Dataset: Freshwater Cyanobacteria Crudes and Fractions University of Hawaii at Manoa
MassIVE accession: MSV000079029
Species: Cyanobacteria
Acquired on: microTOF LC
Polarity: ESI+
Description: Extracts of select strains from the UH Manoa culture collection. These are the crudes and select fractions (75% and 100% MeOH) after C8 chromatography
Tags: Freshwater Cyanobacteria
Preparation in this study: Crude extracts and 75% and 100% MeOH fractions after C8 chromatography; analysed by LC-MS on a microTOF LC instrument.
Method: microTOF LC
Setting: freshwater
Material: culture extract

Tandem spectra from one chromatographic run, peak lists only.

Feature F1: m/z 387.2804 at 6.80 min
387.277:100 294.145:21 384.351:19 324.841:16 180.110:15 305.814:15 385.282:14 324.335:14 303.867:13 241.098:13 260.899:13 201.047:12 314.684:12 349.189:11 271.833:11 239.231:11 267.176:10 338.094:10 297.093:9 231.060:9 325.172:8 329.186:8 289.165:8 300.896:8 318.200:8 366.297:8 273.844:7 287.070:7

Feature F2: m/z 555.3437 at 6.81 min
555.341:100 552.673:23 553.329:15 552.334:13 449.891:13 480.702:12 540.823:12 301.062:12 302.124:12 174.972:11 240.110:11 332.119:11 402.839:11 473.309:11 207.152:10 228.104:10 471.286:10 484.791:10 277.167:10 333.142:10 399.074:10 542.366:10 299.140:10 353.198:10 395.149:10 455.152:10 540.201:10 553.018:10

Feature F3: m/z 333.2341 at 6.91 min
333.231:100 261.177:27 300.885:27 249.032:26 263.894:19 216.894:19 257.871:19 243.062:18 201.056:17 143.066:16 280.082:15 286.887:15 223.106:15 241.921:15 263.170:15 312.945:15 316.111:15 320.147:15 293.157:14 245.084:13 182.109:12 291.886:12 246.864:12 251.108:12 217.063:11 290.983:11 248.137:10 331.330:10

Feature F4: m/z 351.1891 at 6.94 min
245.066:100 227.054:53 209.043:42 263.076:38 313.270:19 189.042:10 223.065:10 246.070:7 341.254:6 228.060:6 266.140:6 153.011:5 165.018:5 239.237:5 215.051:5 264.094:5 265.169:4 267.063:4 297.335:4 313.868:4 288.162:4 313.363:3 191.029:3 292.889:3 347.156:3 226.890:3 171.025:3 247.896:3

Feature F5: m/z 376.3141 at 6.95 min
376.313:100 301.095:13 332.247:5 367.384:5 283.076:5 374.347:4 319.190:4 236.979:4 205.153:4 358.881:4 316.054:4 368.876:4 231.031:3 266.958:3 294.188:3 336.256:3 374.221:3 319.099:3 347.904:3 222.088:3 239.231:3 257.115:3 226.039:3 245.064:3 271.109:3 273.254:3 373.186:3 240.871:2

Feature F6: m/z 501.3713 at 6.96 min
313.268:100 245.126:74 483.363:55 239.236:33 296.097:30 398.132:30 233.099:28 351.206:24 310.166:23 353.839:23 329.117:22 307.679:21 357.156:21 242.030:20 355.135:20 342.256:20 227.122:19 267.077:19 351.719:19 222.117:19 319.172:19 341.160:19 349.166:19 305.079:18 243.092:18 347.154:18 348.156:18 335.190:17

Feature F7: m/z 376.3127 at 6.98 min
376.312:100 374.352:23 257.012:17 270.920:17 245.074:16 255.084:16 283.067:16 166.896:15 253.305:14 328.008:14 224.909:14 252.910:13 346.989:13 239.093:12 253.041:12 296.189:12 320.158:11 316.865:11 276.894:10 353.239:10 164.975:9 334.936:9 371.206:9 335.333:9 301.117:8 289.137:8 312.911:8 227.104:7

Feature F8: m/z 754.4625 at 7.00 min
754.461:100 497.303:15 280.144:14 589.477:9 751.425:6 243.082:6 313.269:5 498.303:5 701.379:4 674.900:4 249.183:3 391.129:3 321.094:3 390.984:3 592.416:3 397.204:3 499.204:3 509.751:3 294.053:3 492.414:3 163.969:3 271.125:3 301.161:3 347.156:3 369.187:3 577.278:3 719.310:3 474.808:3

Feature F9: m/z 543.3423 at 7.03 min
543.341:100 411.225:10 325.168:9 329.013:7 378.202:7 313.272:7 308.126:7 270.070:6 363.375:6 538.602:6 275.112:6 301.250:6 317.214:6 460.226:6 450.135:6 505.228:6 361.227:5 452.011:5 472.186:5 317.098:5 375.183:5 406.211:5 507.681:5 224.072:5 321.700:5 455.438:5 302.113:5 379.207:5

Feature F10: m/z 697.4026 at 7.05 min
697.403:100 695.435:16 497.299:16 388.246:10 402.660:4 694.430:4 160.987:4 496.767:4 530.848:4 460.923:4 589.869:4 689.518:4 226.059:4 278.293:4 524.289:4 667.359:4 435.061:4 452.979:4 228.056:4 327.027:4 381.221:4 408.244:4 436.259:4 498.305:4 485.339:3 682.289:3 401.676:3 509.233:3

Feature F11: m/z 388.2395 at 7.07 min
388.238:100 276.113:13 277.119:8 247.863:6 256.869:6 324.299:6 278.867:5 223.926:5 322.284:5 379.431:5 223.039:5 251.917:4 290.266:4 311.256:4 229.918:4 328.227:4 300.100:4 301.117:4 343.194:4 216.116:4 315.159:4 371.366:4 385.289:4 244.954:3 261.879:3 295.064:3 314.119:3 321.106:3

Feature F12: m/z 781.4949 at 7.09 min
781.500:100 779.473:23 511.285:20 309.233:10 512.283:7 613.462:6 313.269:6 778.443:6 259.193:5 314.265:5 476.281:5 271.109:4 395.174:4 523.661:4 625.909:4 180.141:4 355.183:4 437.031:4 639.313:4 717.636:4 381.217:4 581.421:4 372.041:4 302.091:4 707.392:4 340.219:3 367.201:3 591.486:3

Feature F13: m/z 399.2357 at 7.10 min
309.170:100 291.158:66 310.175:66 381.224:53 327.175:51 229.087:26 263.139:24 274.921:22 293.155:22 382.226:21 256.879:21 280.104:20 311.173:20 304.367:20 210.974:19 249.968:19 304.678:19 326.347:18 330.170:17 294.188:17 292.155:16 227.017:16 234.083:16 253.102:16 255.155:16 237.018:15 333.200:15 350.322:15

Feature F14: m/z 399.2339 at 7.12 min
309.171:100 327.172:42 310.174:41 297.137:25 245.863:21 338.316:21 249.102:20 261.899:20 343.168:20 349.261:19 293.042:18 294.856:16 247.094:15 313.160:15 254.917:14 396.328:14 265.128:14 353.187:13 215.891:13 281.117:13 321.380:13 291.165:12 292.158:12 305.046:12 351.170:12 283.206:11 320.843:11 336.233:11

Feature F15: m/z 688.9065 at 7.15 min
688.908:100 685.403:25 645.404:16 638.888:14 537.744:13 602.873:13 513.226:13 272.949:11 457.828:11 300.078:11 460.814:11 517.411:11 221.168:11 481.779:11 156.035:10 256.072:10 277.147:10 301.051:10 668.325:10 360.949:10 414.995:10 467.130:9 187.072:9 313.259:9 327.119:9 639.394:9 686.391:9 313.171:9

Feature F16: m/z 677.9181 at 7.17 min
612.854:100 313.272:91 374.298:59 675.422:56 351.247:43 612.367:41 478.307:38 373.087:36 541.372:36 281.178:34 669.424:34 259.152:33 595.228:33 464.269:32 497.373:32 503.910:32 608.757:31 542.351:29 620.912:29 431.201:28 336.194:28 453.264:28 203.122:27 343.235:27 604.345:27 363.083:26 363.229:26 613.404:26

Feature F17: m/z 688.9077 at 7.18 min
688.913:100 313.272:14 685.406:13 653.885:12 369.170:10 369.684:10 599.341:10 681.374:10 402.891:10 676.507:10 374.304:10 605.349:10 515.093:9 622.883:9 668.369:9 391.104:8 595.866:8 616.361:8 619.372:8 646.408:8 679.894:8 305.213:8 603.335:8 210.095:8 282.981:8 507.796:8 686.430:8 375.290:8

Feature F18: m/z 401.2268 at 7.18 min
399.301:100 309.163:35 339.878:33 294.823:30 358.989:28 327.196:28 284.871:26 291.175:25 343.164:24 219.144:24 353.203:24 226.135:23 289.940:23 301.914:23 323.658:23 281.065:22 317.166:21 341.148:21 307.154:20 379.282:20 398.321:20 313.205:20 332.107:19 310.177:18 320.147:18 255.165:17 271.109:17 287.103:17

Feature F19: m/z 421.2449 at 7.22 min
367.175:100 313.272:66 331.210:51 293.140:32 309.166:26 402.724:24 349.166:24 385.177:24 365.159:23 269.104:23 302.036:22 351.177:22 251.270:21 197.045:20 326.165:20 332.193:20 235.089:20 265.107:20 270.147:20 348.178:20 229.077:19 283.111:19 303.178:19 390.978:19 220.107:18 286.175:18 297.104:18 419.305:18

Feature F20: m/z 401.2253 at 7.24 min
307.155:100 325.161:42 331.232:42 344.169:37 381.218:27 263.108:26 291.175:24 309.171:24 389.211:24 265.065:23 235.059:22 323.911:22 332.166:22 190.039:21 253.098:21 227.027:20 293.052:20 315.930:20 326.843:20 330.858:20 353.096:20 384.264:20 196.089:19 197.081:19 223.878:19 235.138:19 295.075:19 309.257:19

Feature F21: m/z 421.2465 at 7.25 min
367.172:100 284.119:47 313.266:46 331.168:44 368.179:43 365.154:41 229.072:38 269.105:33 369.182:31 239.101:29 421.252:27 217.077:24 276.160:24 287.112:24 301.136:24 310.163:24 333.169:24 340.230:23 377.273:23 370.199:22 394.845:22 404.222:21 268.094:21 332.299:21 394.219:20 201.064:19 317.170:19 211.068:19

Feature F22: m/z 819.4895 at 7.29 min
819.499:100 817.488:58 313.271:51 591.494:31 539.286:21 339.285:18 592.485:15 511.274:14 579.263:13 184.068:13 551.292:11 773.416:11 648.508:11 693.406:9 335.236:9 399.229:9 645.467:9 751.444:9 593.491:9 194.995:8 489.180:8 815.467:8 548.291:8 679.977:8 721.397:8 371.186:7 577.511:7 275.038:7

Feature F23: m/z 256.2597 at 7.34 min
256.259:100 234.935:18 253.102:10 200.948:9 248.921:7 253.945:7 254.128:5 247.074:4 201.119:3

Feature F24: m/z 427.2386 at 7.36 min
427.239:100 315.117:22 301.138:16 320.210:4 367.164:4 318.860:4 425.357:4 229.072:4 230.082:4 320.729:4 231.098:3 242.913:3 310.222:3 410.927:3 303.123:3 316.126:3 195.901:3 351.192:3 395.225:3 240.092:3 261.157:3 289.129:3 353.203:3 165.007:3 293.882:3 223.058:3 253.072:3 419.722:3

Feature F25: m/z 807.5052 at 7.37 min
807.510:100 805.498:58 511.282:17 803.480:15 537.297:8 313.269:5 512.290:4 804.496:4 411.225:3 591.476:3 645.469:3 541.164:3 775.113:3 325.220:3 538.287:3 509.254:3 497.274:2 574.509:2 805.008:2 589.479:2 421.238:2 679.411:2 279.219:2 524.245:2 155.033:2 203.022:2 452.071:2 495.294:2

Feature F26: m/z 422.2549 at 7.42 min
387.200:100 369.190:82 351.181:62 229.068:38 422.258:35 313.268:34 388.198:32 333.169:31 269.104:31 331.209:31 294.135:30 370.189:23 211.060:22 270.102:21 275.086:21 352.186:20 251.084:19 247.083:16 241.106:14 258.065:13 273.183:13 287.116:13 243.084:12 325.118:12 223.087:11 217.073:10 404.235:10 252.099:10

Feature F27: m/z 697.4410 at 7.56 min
697.442:100 497.302:11 441.202:8 498.310:6 695.417:3 313.277:2 499.303:2 694.433:2 693.442:2 331.202:1 239.235:1 493.122:1 695.890:1 343.200:1 422.666:1 442.183:1 589.348:1 541.787:1 557.464:1 693.771:1 243.080:1 443.760:1 630.207:1 537.316:1 142.084:1 428.795:1 563.198:1 674.867:1

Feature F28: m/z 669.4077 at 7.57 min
669.408:100 497.301:14 413.173:7 498.299:3 622.031:2 313.277:2 667.379:2 414.179:2 339.220:2 457.945:1 476.323:1 522.247:1 499.306:1 355.159:1 369.096:1 430.165:1 605.354:1 666.388:1 471.356:1 273.180:1 371.193:1 404.889:1 508.368:1 579.311:1 486.787:1 201.074:1 500.696:1 666.530:1

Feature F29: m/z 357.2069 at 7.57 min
221.080:100 257.100:89 239.092:80 295.189:48 313.258:47 195.010:32 229.087:30 175.926:28 205.071:24 242.016:24 192.959:23 331.214:23 211.057:22 252.940:22 270.228:22 275.140:22 266.135:21 339.225:20 347.203:20 349.178:20 207.057:19 268.288:19 297.269:19 309.123:19 325.151:19 227.027:16 321.209:16 341.207:16

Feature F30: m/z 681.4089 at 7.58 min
681.409:100 679.417:60 497.304:11 313.266:6 498.306:6 678.745:3 242.169:3 612.862:3 344.720:3 663.160:3 247.148:3 532.271:3 339.220:3 345.199:3 612.679:3 472.117:2 502.323:2 513.399:2 678.594:2 381.669:2 445.777:2 233.187:2 383.202:2 406.867:2 309.175:2 328.066:2 678.915:2 363.172:2

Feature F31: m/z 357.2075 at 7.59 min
257.108:100 239.089:79 221.085:49 295.108:29 240.095:26 292.976:23 291.179:22 253.062:21 344.181:21 337.197:20 353.180:20 255.097:20 218.092:18 233.047:18 246.153:17 328.932:17 222.088:16 268.285:16 261.116:15 331.195:15 175.993:14 262.921:14 313.194:14 274.122:13 253.143:12 276.117:12 304.912:12 320.866:12

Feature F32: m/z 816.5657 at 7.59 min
184.067:100 798.557:48 816.554:37 799.565:36 313.271:33 591.492:27 813.477:22 592.494:22 800.566:18 579.269:17 814.598:14 427.226:11 645.460:11 393.291:10 724.946:10 554.241:10 420.232:9 803.787:9 269.076:9 422.246:9 658.817:8 293.042:8 359.279:8 403.216:8 405.223:8 620.753:8 339.213:8 367.152:8

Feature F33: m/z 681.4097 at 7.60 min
679.415:100 681.410:72 497.302:13 427.186:10 542.826:7 314.277:5 352.102:5 330.136:5 335.181:5 612.869:5 526.349:5 323.223:5 425.170:4 601.903:4 169.077:4 364.092:4 528.838:4 607.641:4 646.443:4 313.265:4 315.941:4 370.249:4 533.348:4 613.859:4 679.086:4 341.066:4 389.207:4 457.249:4

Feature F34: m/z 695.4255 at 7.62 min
695.428:100 497.295:21 693.426:17 313.267:14 693.782:7 439.187:6 413.262:5 604.330:5 626.771:5 498.298:5 289.115:5 630.415:5 577.922:5 240.169:4 259.152:4 384.347:4 671.377:4 440.195:4 548.351:4 558.789:4 581.267:4 293.053:4 305.190:4 319.082:4 356.217:4 387.181:4 169.086:4 572.830:4

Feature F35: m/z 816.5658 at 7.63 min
184.070:100 591.489:81 798.567:57 816.573:38 313.270:37 592.495:34 799.555:29 800.563:20 314.269:18 812.515:16 259.196:15 339.279:14 237.087:14 369.186:12 425.672:11 579.209:11 452.220:11 813.529:11 194.992:10 728.366:10 351.182:10 362.853:10 390.235:10 489.237:10 505.486:10 614.006:10 620.816:10 223.196:9

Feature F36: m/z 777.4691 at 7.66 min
777.466:100 509.258:14 325.233:11 313.270:10 604.520:8 399.176:8 495.276:7 615.413:6 603.519:6 311.248:5 510.274:5 597.488:5 347.215:5 498.843:4 603.218:4 264.122:4 273.183:4 558.895:4 768.896:4 326.301:4 383.146:4 239.162:4 243.072:4 441.293:4 588.544:4 194.992:4 461.252:4 464.544:4

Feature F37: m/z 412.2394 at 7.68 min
409.316:100 369.195:44 331.191:39 349.174:32 339.232:31 317.132:30 373.235:30 394.224:30 259.090:29 313.255:29 402.251:29 278.187:28 307.149:28 269.097:28 159.994:27 335.917:27 409.210:27 223.062:26 263.128:25 333.212:25 367.164:25 370.911:25 303.134:24 241.070:24 397.255:24 245.054:23 161.060:22 295.189:22

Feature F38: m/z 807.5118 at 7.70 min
807.512:100 805.499:16 804.487:9 497.302:9 803.487:6 551.268:4 511.279:3 535.285:3 333.193:3 509.269:3 313.265:2 243.079:2 498.301:2 569.318:1 512.278:1 537.287:1 239.237:1 293.218:1 257.100:1 645.484:1 334.208:1 286.121:1 768.931:1 552.271:1 610.394:1 631.461:1 401.137:1 666.991:1

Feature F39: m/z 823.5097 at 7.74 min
823.510:100 821.497:95 497.299:38 681.412:22 313.271:14 682.422:11 539.279:11 347.181:10 805.506:10 777.464:10 568.289:10 577.507:9 565.281:8 239.231:8 819.492:8 674.900:8 498.302:8 778.465:7 339.285:7 303.067:7 736.462:7 721.396:6 314.269:6 301.079:6 349.188:6 540.279:6 691.356:6 351.194:5

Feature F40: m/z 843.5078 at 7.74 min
617.502:100 618.503:70 841.507:57 840.487:36 839.504:22 313.264:19 259.070:16 301.084:16 711.379:14 839.059:14 634.696:14 465.327:13 605.305:13 441.272:13 719.875:13 749.697:13 777.511:13 248.997:12 589.101:12 609.271:12 697.980:12 466.524:12 322.112:11 447.250:11 626.787:11 221.225:11 248.127:11 549.590:11

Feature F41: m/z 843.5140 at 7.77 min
617.500:100 841.510:47 840.492:44 618.513:40 839.491:32 497.295:24 659.501:20 579.266:14 367.206:14 583.249:13 682.417:13 805.468:13 379.276:12 229.116:12 275.059:11 527.198:11 698.250:11 313.264:10 332.224:10 839.045:10 359.236:10 619.494:10 700.812:10 392.088:10 429.178:10 451.095:10 592.488:10 383.315:9

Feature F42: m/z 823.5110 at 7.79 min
823.510:100 821.513:99 313.273:26 693.369:24 497.304:23 820.495:20 819.499:20 681.413:17 539.282:13 682.416:13 339.280:10 314.273:10 198.972:9 569.307:8 805.497:8 778.471:7 577.510:7 669.410:7 239.231:7 695.403:7 540.288:6 498.311:6 349.198:6 777.465:6 694.377:6 434.344:5 721.388:5 803.485:5

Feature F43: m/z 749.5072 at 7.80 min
575.495:100 313.270:89 257.187:60 587.452:52 576.493:49 589.467:48 577.504:48 335.205:34 578.523:29 586.434:25 349.225:19 588.468:18 746.477:18 184.064:18 325.231:17 332.224:17 573.479:17 441.289:16 592.339:14 521.170:14 229.831:14 479.794:14 450.838:13 421.250:13 647.446:13 347.203:13 495.191:13 591.253:13

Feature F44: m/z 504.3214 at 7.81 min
504.320:100 444.299:12 236.120:10 445.310:9 501.346:9 332.172:9 307.020:7 254.128:6 334.272:6 218.113:6 283.904:6 276.997:5 288.119:5 431.188:5 255.137:5 327.062:5 409.094:5 463.116:5 190.118:5 221.130:5 373.198:5 324.014:4 448.243:4 463.390:4 473.684:4 216.097:4 374.147:4 390.159:4

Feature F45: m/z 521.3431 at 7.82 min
521.337:100 519.336:9 294.134:8 307.098:8 338.211:7 371.251:7 225.101:7 233.080:7 419.226:7 433.242:6 501.338:6 179.111:6 325.852:6 465.258:6 329.823:6 451.258:6 505.715:6 267.156:6 318.120:6 205.007:5 313.272:5 347.096:5 381.370:5 255.063:5 260.148:5 417.310:5 433.374:5 317.223:5

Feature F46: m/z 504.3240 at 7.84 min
504.322:100 501.302:17 502.314:11 444.297:10 236.126:9 421.225:9 332.182:7 393.187:7 437.218:6 275.196:6 420.810:6 502.552:6 230.072:6 319.178:5 254.123:5 418.769:5 425.002:5 289.126:5 350.107:5 392.195:5 443.299:5 216.088:5 314.820:4 273.138:4 342.888:4 446.248:4 327.096:4 360.247:4

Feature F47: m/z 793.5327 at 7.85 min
313.268:100 617.503:100 184.068:76 791.487:62 618.507:49 726.234:34 781.471:34 654.228:31 299.990:30 515.235:30 676.176:30 790.482:30 176.146:29 382.230:29 399.211:29 776.541:28 767.394:28 311.099:27 477.312:27 551.495:27 619.525:27 387.206:26 472.422:26 607.719:26 258.096:25 315.227:25 345.767:25 509.487:25

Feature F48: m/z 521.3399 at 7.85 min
521.344:100 503.333:34 519.347:27 227.035:24 518.366:24 305.068:22 377.199:21 496.255:19 337.274:17 184.067:17 222.060:17 313.276:16 333.072:16 350.227:15 371.697:15 247.044:14 289.105:14 387.093:14 461.325:14 474.336:14 331.209:13 407.291:13 299.008:13 349.070:13 349.356:13 380.313:13 318.848:12 390.222:12

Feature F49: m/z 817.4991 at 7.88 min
591.481:100 184.069:97 817.496:49 313.273:46 592.498:42 539.281:36 353.261:32 497.293:28 345.192:26 815.554:25 339.275:25 814.551:25 509.268:22 563.283:21 511.278:20 565.257:20 416.247:18 314.277:18 813.459:17 351.222:17 419.221:17 577.518:17 700.745:17 260.210:16 325.231:16 681.418:16 579.254:16 277.146:15

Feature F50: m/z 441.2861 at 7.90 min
248.007:100 233.109:85 373.257:83 323.159:71 357.156:71 258.117:68 358.096:68 393.212:68 365.176:63 276.181:61 368.203:61 195.063:59 218.088:59 239.113:59 302.158:59 324.361:59 365.090:59 265.252:56 290.863:56 414.242:54 423.342:51 273.128:49 345.282:49 363.217:49 383.340:49 279.965:46 339.173:46 438.458:46

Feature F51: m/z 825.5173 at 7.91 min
823.512:100 825.521:97 821.508:53 822.504:41 609.317:23 497.298:21 569.311:15 537.290:15 539.284:15 571.285:12 779.488:12 776.445:11 653.467:11 301.093:11 775.488:11 499.300:10 610.317:10 735.476:10 810.460:10 498.310:9 349.199:9 541.279:9 577.511:8 681.416:8 347.166:8 556.315:8 346.218:7 313.274:7
